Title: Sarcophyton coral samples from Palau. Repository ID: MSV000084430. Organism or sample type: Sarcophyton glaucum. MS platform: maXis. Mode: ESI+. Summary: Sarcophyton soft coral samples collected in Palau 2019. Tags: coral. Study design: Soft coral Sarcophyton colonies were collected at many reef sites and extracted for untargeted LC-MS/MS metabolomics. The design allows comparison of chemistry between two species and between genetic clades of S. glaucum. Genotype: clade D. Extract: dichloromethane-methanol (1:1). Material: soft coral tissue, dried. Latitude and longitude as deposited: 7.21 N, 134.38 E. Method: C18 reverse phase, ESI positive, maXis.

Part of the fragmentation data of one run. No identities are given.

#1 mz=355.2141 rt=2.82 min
mz_values = { 105.0382,107.0539,109.0343,125.0660,133.0719,144.0673,146.0764,147.0917,153.0276,175.0873,179.0801,195.0963,205.0814,221.1131,339.1453,339.1765,353.1645,355.2135 };
intensity_values = { 5,7,8,5,5,5,4,10,5,5,7,5,5,5,6,8,11,100 };

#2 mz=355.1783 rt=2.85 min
mz_values = { 95.0156,107.0544,119.0559,125.0676,131.0573,133.0726,135.0548,137.0684,147.0556,151.0854,159.0930,161.0701,163.0850,175.0916,187.0910,213.0635,353.1541,355.1781 };
intensity_values = { 11,13,9,8,17,13,10,11,8,9,8,9,8,8,10,8,10,100 };

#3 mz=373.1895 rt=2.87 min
mz_values = { 119.0543,150.0673,163.0470,169.0764,285.1351,313.1280,314.1344,325.1676,327.1451,339.1489,341.1594,355.1797,356.2514,357.1631,357.1932,357.2484,371.1730,373.1882 };
intensity_values = { 8,8,8,9,7,68,15,10,27,10,15,10,45,8,8,14,80,100 };

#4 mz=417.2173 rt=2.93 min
mz_values = { 105.0385,147.0522,159.0885,185.1136,233.0973,311.1504,341.1651,343.1472,355.1756,357.1919,359.1757,371.1741,372.1714,373.1860,385.1891,386.1986,415.2041,417.2168 };
intensity_values = { 10,10,8,8,8,19,14,8,29,19,11,100,18,11,38,8,26,37 };

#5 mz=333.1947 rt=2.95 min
mz_values = { 105.0376,107.0534,119.0549,121.0710,131.0569,133.0726,135.0518,142.0502,143.0583,145.0735,147.0905,149.0705,157.0753,159.0910,161.0713,171.0934,177.0667,185.1094 };
intensity_values = { 64,26,73,28,40,55,47,24,32,51,26,34,43,46,100,37,35,26 };

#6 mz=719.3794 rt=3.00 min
mz_values = { 187.0522,243.1175,297.1323,353.1620,354.1689,355.1757,355.2153,357.1937,369.1575,370.1622,371.1740,372.1765,373.1887,374.1906,375.2047,387.2088,389.1857,389.2219 };
intensity_values = { 6,7,8,34,39,24,7,9,21,8,100,29,69,10,18,11,8,15 };

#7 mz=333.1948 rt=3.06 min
mz_values = { 93.0357,105.0376,119.0551,121.0350,121.0706,131.0570,133.0731,135.0530,143.0584,145.0744,149.0700,157.0771,159.0923,161.0707,169.0778,171.0924,177.0674,183.0937 };
intensity_values = { 45,95,100,42,45,69,60,71,58,88,50,65,79,45,49,53,71,54 };

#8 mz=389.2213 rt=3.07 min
mz_values = { 105.0372,112.0460,131.0580,147.0883,159.0537,171.0916,173.0711,183.0966,185.1089,241.1055,275.1121,341.1611,356.2488,359.1742,373.1905,387.1694,387.2032,389.2203 };
intensity_values = { 10,7,6,6,5,5,7,7,6,6,6,6,7,19,5,8,24,100 };

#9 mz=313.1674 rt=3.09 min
mz_values = { 105.0378,107.0527,119.0568,131.0572,133.0726,143.0580,145.0730,147.0529,149.0706,155.0599,157.0750,159.0918,161.0718,169.0775,171.0945,197.1123,282.2277,283.2304 };
intensity_values = { 29,15,15,15,16,16,21,13,15,12,19,16,19,23,13,19,100,15 };

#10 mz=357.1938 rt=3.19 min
mz_values = { 105.0376,133.0736,143.0587,145.0750,147.0533,157.0777,169.0793,171.0928,173.0711,173.1106,295.1938,299.1473,313.1668,313.2015,314.2054,355.1794,355.2140,357.1931 };
intensity_values = { 12,7,6,9,10,12,6,6,7,8,7,10,34,28,8,26,33,100 };

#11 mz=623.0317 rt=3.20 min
mz_values = { 269.9216,289.9298,331.9423,351.9514,373.9547,393.9626,413.9688,415.9657,455.9804,475.9886,477.9851,478.9811,540.0036,541.0053,558.0142,623.0312 };
intensity_values = { 4,4,8,5,3,16,10,8,14,18,28,4,78,9,26,100 };

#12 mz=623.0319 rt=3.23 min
mz_values = { 289.9313,331.9425,351.9508,353.9462,373.9533,393.9633,413.9688,415.9659,455.9822,457.9774,475.9899,477.9860,540.0041,541.0063,558.0150,623.0319 };
intensity_values = { 4,8,7,4,4,18,12,12,15,5,20,30,90,9,28,100 };

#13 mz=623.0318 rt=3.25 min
mz_values = { 289.9304,331.9424,351.9514,393.9627,413.9693,415.9655,455.9809,457.9775,475.9897,477.9846,540.0037,541.0065,558.0143,623.0319 };
intensity_values = { 4,8,5,14,10,9,14,5,15,30,81,11,25,100 };

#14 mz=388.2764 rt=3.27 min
mz_values = { 58.0271,107.0536,119.0572,131.0582,145.0737,147.0897,159.0902,163.0490,193.0883,203.0845,313.1316,341.1663,342.2317,343.2339,356.2476,371.1688,373.1884,386.1927 };
intensity_values = { 21,17,17,13,19,15,17,18,14,17,18,13,100,38,41,13,13,14 };

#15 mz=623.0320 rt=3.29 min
mz_values = { 289.9297,331.9425,351.9481,373.9556,393.9626,413.9691,415.9651,455.9836,457.9794,475.9900,477.9854,540.0035,541.0047,558.0148,623.0319 };
intensity_values = { 6,8,7,4,17,11,12,16,6,19,33,80,7,26,100 };

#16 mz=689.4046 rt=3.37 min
mz_values = { 160.0620,285.1330,325.1663,339.1825,340.1858,341.1980,342.2015,343.2136,353.1620,355.1779,356.1819,357.1940,358.1969,359.2077,369.1574,371.1727,373.1891,689.4035 };
intensity_values = { 6,6,6,28,5,39,9,23,5,71,18,100,21,14,7,11,13,7 };

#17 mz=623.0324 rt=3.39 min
mz_values = { 289.9284,331.9424,343.2137,351.9500,393.9615,413.9702,415.9648,455.9821,457.9771,475.9900,477.9846,540.0035,541.0076,558.0140,623.0313 };
intensity_values = { 4,8,5,6,15,11,12,15,5,18,28,78,8,26,100 };

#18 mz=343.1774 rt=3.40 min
mz_values = { 93.0360,105.0391,107.0538,119.0570,121.0717,131.0569,133.0735,145.0747,157.0764,161.0707,169.0773,175.0886,175.1232,177.1400,285.2054,325.2043,341.1963,343.1772 };
intensity_values = { 1,1,1,1,1,1,1,1,1,1,1,1,1,1,1,1,3,100 };

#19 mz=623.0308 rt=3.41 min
mz_values = { 331.9417,351.9502,393.9616,413.9701,415.9670,455.9823,457.9783,475.9881,477.9852,478.9825,540.0040,541.0063,558.0140,623.0313 };
intensity_values = { 9,5,16,10,10,14,4,17,27,4,80,8,24,100 };

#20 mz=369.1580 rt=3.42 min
mz_values = { 81.0335,93.0331,95.0520,105.0391,121.0342,121.0722,123.0493,131.0602,133.0709,145.0760,149.0716,157.0740,159.0948,163.0865,167.0470,201.0700,297.1400,369.1587 };
intensity_values = { 4,3,4,5,3,3,3,3,5,4,3,4,3,3,4,3,3,100 };

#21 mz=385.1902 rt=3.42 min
mz_values = { 95.0149,121.0704,131.0586,133.0736,142.0535,145.0708,157.0745,171.0930,173.1103,198.0756,287.1119,299.1124,313.1321,327.1451,353.1619,354.1605,383.1702,385.1904 };
intensity_values = { 1,1,2,2,1,2,2,2,1,1,3,23,4,2,13,2,5,100 };

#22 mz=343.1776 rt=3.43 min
mz_values = { 93.0364,107.0528,119.0569,131.0575,133.0740,143.0572,145.0755,147.0526,157.0759,159.0928,161.0717,173.1096,177.1396,183.0940,185.1112,225.1459,341.1990,343.1774 };
intensity_values = { 1,1,1,1,1,1,1,1,1,1,1,1,1,1,1,1,2,100 };

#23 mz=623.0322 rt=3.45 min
mz_values = { 289.9300,331.9435,351.9512,353.9477,393.9627,413.9696,415.9657,455.9823,457.9782,475.9897,477.9857,540.0044,541.0076,558.0162,559.0208,623.0318 };
intensity_values = { 5,9,6,5,17,13,10,16,6,18,30,82,10,25,4,100 };

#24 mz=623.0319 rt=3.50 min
mz_values = { 289.9302,331.9425,351.9492,353.9464,393.9626,413.9703,415.9642,455.9814,457.9753,475.9891,477.9851,478.9833,540.0036,541.0063,558.0138,623.0324 };
intensity_values = { 7,9,7,4,18,12,10,16,5,20,28,4,87,9,29,100 };

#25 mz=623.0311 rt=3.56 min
mz_values = { 269.9229,289.9289,331.9435,351.9506,393.9621,413.9701,415.9641,455.9820,457.9806,475.9897,477.9850,540.0038,541.0057,558.0156,623.0316 };
intensity_values = { 4,6,8,7,19,11,10,15,5,16,31,81,8,23,100 };

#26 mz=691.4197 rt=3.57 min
mz_values = { 283.1530,341.1967,343.2136,344.2180,345.2277,355.1781,355.2134,356.1803,357.1938,358.1969,359.2029,371.1722,373.1880 };
intensity_values = { 2,4,19,4,2,10,5,3,100,25,6,2,4 };

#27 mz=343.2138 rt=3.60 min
mz_values = { 81.0346,91.0198,93.0364,105.0377,119.0565,131.0571,133.0723,145.0725,149.0706,157.0764,161.1064,173.1109,177.1413,197.1126,211.1283,325.2004,341.1973,343.2137 };
intensity_values = { 8,6,7,8,9,7,6,8,6,6,6,6,7,9,7,10,27,100 };

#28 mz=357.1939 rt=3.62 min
mz_values = { 91.0199,95.0524,96.9922,105.0380,107.0538,131.0562,133.0727,143.0587,145.0756,147.0905,170.0856,189.1035,283.1537,313.1634,339.1829,355.1785,355.2133,357.1941 };
intensity_values = { 2,2,3,3,4,4,4,4,6,2,2,2,4,3,3,34,15,100 };

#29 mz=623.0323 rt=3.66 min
mz_values = { 287.9343,289.9295,331.9412,351.9482,393.9625,413.9703,415.9645,455.9824,457.9780,475.9888,477.9849,540.0035,541.0051,558.0146,559.0170,623.0318 };
intensity_values = { 4,5,9,6,14,12,10,14,5,16,28,75,9,24,4,100 };

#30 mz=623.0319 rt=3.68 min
mz_values = { 269.9221,289.9296,331.9423,351.9506,353.9482,393.9631,413.9701,415.9677,455.9813,457.9772,475.9885,477.9848,478.9819,540.0032,541.0056,558.0145,623.0316 };
intensity_values = { 4,5,9,6,5,16,9,11,14,4,18,28,4,76,9,25,100 };

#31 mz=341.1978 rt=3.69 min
mz_values = { 95.0530,105.0378,107.0528,109.0339,133.0732,145.0773,147.0903,149.0674,157.0766,159.0572,161.0698,169.0777,171.0938,175.1236,240.2126,285.2030,339.1785,341.1988 };
intensity_values = { 17,11,15,10,15,11,16,11,12,10,10,13,16,11,20,17,9,100 };

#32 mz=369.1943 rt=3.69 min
mz_values = { 95.0142,95.0522,105.0369,107.0541,119.0553,121.0714,133.0730,135.0538,139.0474,143.0583,149.0702,157.0748,159.0941,271.0797,325.1320,341.1639,355.1777,369.1952 };
intensity_values = { 12,15,14,13,27,17,25,11,11,19,17,11,15,14,11,12,11,100 };

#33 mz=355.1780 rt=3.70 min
mz_values = { 105.0380,107.0534,119.0549,121.0698,131.0566,133.0736,145.0734,149.0700,157.0753,160.0627,164.9951,177.0672,209.0274,311.1495,325.1645,339.1796,353.1635,355.1781 };
intensity_values = { 3,3,3,3,2,3,2,3,2,2,3,6,2,26,9,2,3,100 };

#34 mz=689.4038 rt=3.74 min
mz_values = { 160.0608,311.1495,312.1528,325.1670,339.1843,340.1878,341.1985,343.2140,353.1629,354.1667,355.1778,356.1817,357.1939,358.1976,359.2076,371.1723,371.2118,373.1903 };
intensity_values = { 5,15,3,4,4,3,3,4,22,6,44,9,100,19,8,4,7,6 };

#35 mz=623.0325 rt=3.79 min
mz_values = { 269.9209,289.9303,331.9434,351.9482,353.9460,373.9549,393.9613,395.9584,413.9698,415.9667,455.9823,457.9781,475.9893,477.9851,540.0038,541.0062,558.0142,623.0316 };
intensity_values = { 4,5,7,7,5,4,19,4,9,11,15,7,18,31,84,9,26,100 };

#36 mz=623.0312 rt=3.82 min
mz_values = { 289.9281,331.9433,351.9492,393.9625,413.9697,415.9657,455.9814,457.9774,475.9892,477.9846,540.0038,541.0051,558.0150,623.0312 };
intensity_values = { 4,7,6,15,10,9,15,4,17,28,79,9,26,100 };

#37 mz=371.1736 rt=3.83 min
mz_values = { 81.0338,105.0391,119.0552,133.0741,145.0729,161.0718,169.0759,177.0670,202.0403,216.0572,271.0778,285.1319,325.1312,353.1635,354.1716,357.1527,369.1951,371.1732 };
intensity_values = { 13,15,19,13,17,13,13,27,14,21,20,25,25,19,20,14,33,100 };

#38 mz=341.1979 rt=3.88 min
mz_values = { 91.0207,105.0388,107.0546,119.0548,121.0713,131.0571,133.0730,142.0526,145.0759,157.0748,159.0927,169.0758,196.1033,199.1225,209.1131,285.2071,339.1817,341.1978 };
intensity_values = { 6,9,6,8,8,14,7,9,8,14,8,6,7,6,6,6,42,100 };

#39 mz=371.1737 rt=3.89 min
mz_values = { 107.0533,119.0533,131.0577,133.0721,147.0905,159.0156,187.0126,188.0226,202.0396,245.0629,257.0631,311.1491,312.1530,325.1288,339.1464,340.1499,354.1721,369.1623 };
intensity_values = { 10,8,8,10,9,10,13,40,31,26,58,41,9,27,100,19,11,8 };

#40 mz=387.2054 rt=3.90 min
mz_values = { 124.9916,285.1685,286.1724,327.1823,387.2059 };
intensity_values = { 17,71,12,4,100 };

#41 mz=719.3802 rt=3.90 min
mz_values = { 202.0397,285.1684,311.1491,339.1461,353.1616,354.1700,355.1783,355.2136,357.1938,358.1972,359.2064,371.1740,371.2087,372.1784,373.1895,387.2056,388.2098,401.2226 };
intensity_values = { 9,13,14,10,16,20,23,15,33,7,7,45,19,9,14,100,19,12 };

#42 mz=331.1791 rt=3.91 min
mz_values = { 81.0334,91.0199,93.0363,105.0372,119.0551,131.0571,133.0724,135.0535,143.0584,145.0741,147.0542,157.0758,159.0915,161.0718,165.0669,171.0926,177.0670,183.0945 };
intensity_values = { 61,62,70,75,97,61,74,80,70,100,77,97,74,72,63,68,68,76 };

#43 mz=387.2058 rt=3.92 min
mz_values = { 124.9914,285.1683,286.1723,327.1812,387.2054 };
intensity_values = { 22,81,10,4,100 };

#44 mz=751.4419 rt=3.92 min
mz_values = { 285.1684,286.1718,385.1896,387.2057,388.2095,389.2126 };
intensity_values = { 14,2,2,100,24,5 };

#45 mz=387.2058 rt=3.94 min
mz_values = { 93.0345,97.0316,107.0537,119.0583,124.9916,133.0737,155.0634,157.0772,175.0890,187.0905,285.1680,286.1721,327.1815,341.1692,355.1807,385.1883,385.2305,387.2056 };
intensity_values = { 1,1,3,2,20,3,2,3,2,2,66,8,5,2,2,12,2,100 };

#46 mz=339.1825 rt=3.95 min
mz_values = { 105.0375,107.0531,117.0395,119.0535,121.0716,131.0552,133.0732,135.0522,143.0593,145.0740,157.0749,159.0908,161.0739,169.0777,171.0903,173.1079,197.1106,339.1811 };
intensity_values = { 11,14,8,9,13,12,10,12,11,9,10,15,8,8,9,9,8,100 };

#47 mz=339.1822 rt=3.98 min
mz_values = { 95.0504,100.0429,105.0373,119.0559,121.0714,133.0732,145.0738,147.0907,149.0701,157.0747,159.0557,159.0909,161.0740,171.0947,173.1080,185.1080,337.1619,339.1809 };
intensity_values = { 5,5,5,9,6,8,16,9,7,5,5,5,9,6,6,6,5,100 };

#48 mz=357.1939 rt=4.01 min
mz_values = { 93.0359,95.0507,107.0527,123.0504,131.0579,133.0723,135.0905,145.0725,155.0588,159.0900,161.0692,171.0932,197.1108,199.1267,283.1922,355.1772,355.2134,357.1931 };
intensity_values = { 11,9,7,6,14,13,9,11,6,9,9,8,6,7,7,41,32,100 };

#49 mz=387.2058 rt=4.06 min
mz_values = { 105.0368,124.9913,145.0761,147.0518,157.0750,159.0918,169.0795,285.1685,286.1720,299.1136,315.1840,327.1853,341.1649,353.1583,355.1784,385.1880,385.2295,387.2057 };
intensity_values = { 2,13,2,2,3,2,2,74,8,3,3,3,3,2,5,8,2,100 };

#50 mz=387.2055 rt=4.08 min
mz_values = { 124.9914,285.1684,286.1726,287.1767,327.1828,385.1890,387.2056 };
intensity_values = { 26,100,12,3,3,2,100 };

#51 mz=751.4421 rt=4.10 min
mz_values = { 124.9915,285.1688,286.1736,343.2135,371.1727,385.1923,387.2061,388.2101,389.2142,401.2206,403.2024,403.2353,405.1880 };
intensity_values = { 2,17,3,4,2,2,100,24,5,6,4,2,6 };

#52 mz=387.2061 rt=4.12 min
mz_values = { 105.0381,119.0549,124.9918,133.0766,145.0733,285.1683,286.1718,287.1751,327.1803,329.1614,355.1750,359.1808,370.2088,385.1892,385.2246,387.2056 };
intensity_values = { 1,1,14,1,1,39,5,1,3,1,1,1,1,3,2,100 };

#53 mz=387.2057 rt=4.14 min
mz_values = { 105.0384,124.9920,133.0728,157.0773,203.0831,273.1318,283.1504,285.1689,286.1710,311.1896,327.1809,355.1773,357.1920,369.1916,370.2012,371.2031,385.1916,387.2062 };
intensity_values = { 1,12,1,1,4,3,1,39,7,2,3,5,1,2,5,1,6,100 };

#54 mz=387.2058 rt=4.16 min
mz_values = { 119.0543,124.9915,133.0737,203.0832,273.1304,283.1526,285.1678,286.1705,311.1861,327.1786,339.1515,341.1680,355.1802,357.1627,369.1960,370.2034,385.1886,387.2053 };
intensity_values = { 2,16,2,3,3,2,47,7,3,2,2,2,6,2,2,5,10,100 };

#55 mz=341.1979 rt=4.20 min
mz_values = { 93.0373,107.0533,119.0558,121.0711,131.0559,133.0728,143.0585,145.0742,147.0536,147.0904,149.0702,157.0741,159.0913,161.0712,283.1905,300.2178,339.1806,341.1980 };
intensity_values = { 9,8,13,10,13,10,9,18,8,8,29,12,10,19,11,8,11,100 };

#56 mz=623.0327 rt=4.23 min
mz_values = { 269.9217,289.9305,331.9411,351.9499,353.9463,393.9623,395.9599,413.9714,415.9671,455.9809,457.9762,475.9888,477.9846,540.0034,541.0051,558.0153,623.0316 };
intensity_values = { 5,5,10,6,4,15,4,11,11,17,5,19,31,85,10,27,100 };

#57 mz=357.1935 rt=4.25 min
mz_values = { 93.0355,105.0381,130.9739,133.0743,147.0903,148.9856,156.0107,158.9724,171.0924,173.0324,187.0519,241.1012,285.1668,309.1357,339.1822,355.1779,355.2133,357.1938 };
intensity_values = { 3,4,5,4,3,3,4,4,4,3,3,4,5,3,7,33,11,100 };

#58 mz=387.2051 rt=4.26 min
mz_values = { 133.0724,145.0737,173.0700,217.1005,273.1321,283.1522,284.1566,285.1669,287.1474,289.1280,311.1857,327.1819,355.1788,356.1815,369.1952,370.2002,385.1894,387.2045 };
intensity_values = { 7,5,5,39,12,51,6,10,17,21,9,7,38,5,17,8,100,62 };

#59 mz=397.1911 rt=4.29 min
mz_values = { 95.0514,121.0708,131.0570,145.0723,157.0756,159.0932,165.0667,173.1083,175.0881,183.0937,213.0722,337.1661,338.1689,339.1815,341.1985,355.1779,356.1774,397.1906 };
intensity_values = { 4,6,3,6,7,3,3,3,3,3,2,61,8,13,2,11,3,100 };

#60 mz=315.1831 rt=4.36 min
mz_values = { 93.0363,105.0378,107.0533,119.0559,121.0720,131.0570,133.0730,143.0584,145.0743,147.0902,157.0753,159.0915,161.0713,169.0775,171.0931,173.0726,173.1090,183.0936 };
intensity_values = { 60,100,84,73,66,85,81,92,92,56,94,81,71,69,69,59,73,73 };
